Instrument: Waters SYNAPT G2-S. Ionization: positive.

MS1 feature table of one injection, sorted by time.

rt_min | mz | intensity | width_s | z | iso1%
11.81 | 877.650 | 3.4e2 | 17 | - | -
11.81 | 894.694 | 3.4e2 | 6 | - | -
11.83 | 691.498 | 1.1e3 | 12 | - | -
11.83 | 803.645 | 8.1e2 | 13 | - | -
11.83 | 493.350 | 7.8e2 | 27 | 1 | 37
11.83 | 855.680 | 6.4e2 | 33 | - | -
11.83 | 815.636 | 5.6e2 | 7 | - | -
11.83 | 702.533 | 4.7e2 | 31 | - | -
11.83 | 506.319 | 4.7e2 | 9 | - | -
11.83 | 834.602 | 4.5e2 | 15 | - | -
11.83 | 781.548 | 4.4e2 | 9 | - | -
11.83 | 495.355 | 4.3e2 | 6 | - | -
11.83 | 884.752 | 4.2e2 | 30 | - | -
11.83 | 902.728 | 4.0e2 | 60 | - | -
11.83 | 812.568 | 4.0e2 | 19 | - | -
11.83 | 842.678 | 4.0e2 | 19 | - | -
11.83 | 871.702 | 3.5e2 | 10 | - | -
11.83 | 835.596 | 3.4e2 | 9 | - | -
11.83 | 726.623 | 3.4e2 | 16 | - | -
11.86 | 441.297 | 1.3e3 | 49 | - | -
11.86 | 485.303 | 1.0e3 | 13 | - | -
11.86 | 906.689 | 1.0e3 | 10 | - | -
11.86 | 820.740 | 9.9e2 | 15 | - | -
11.86 | 815.651 | 9.9e2 | 17 | 1 | 64
11.86 | 869.696 | 8.7e2 | 14 | - | -
11.86 | 862.662 | 8.0e2 | 12 | 1 | 68
11.86 | 469.329 | 7.9e2 | 10 | - | -
11.86 | 790.641 | 7.9e2 | 8 | - | -
11.86 | 797.741 | 7.6e2 | 18 | - | -
11.86 | 830.672 | 6.9e2 | 59 | - | -
11.86 | 761.579 | 6.3e2 | 12 | - | -
11.86 | 326.378 | 5.7e2 | 15 | - | -
11.86 | 795.724 | 5.6e2 | 26 | - | -
11.86 | 918.714 | 4.2e2 | 18 | - | -
11.86 | 792.703 | 4.1e2 | 14 | - | -
11.86 | 792.575 | 3.9e2 | 10 | - | -
11.86 | 824.769 | 3.9e2 | 16 | - | -
11.86 | 775.583 | 3.8e2 | 24 | - | -
11.86 | 598.629 | 3.7e2 | 50 | - | -
11.86 | 723.056 | 3.6e2 | 7 | - | -
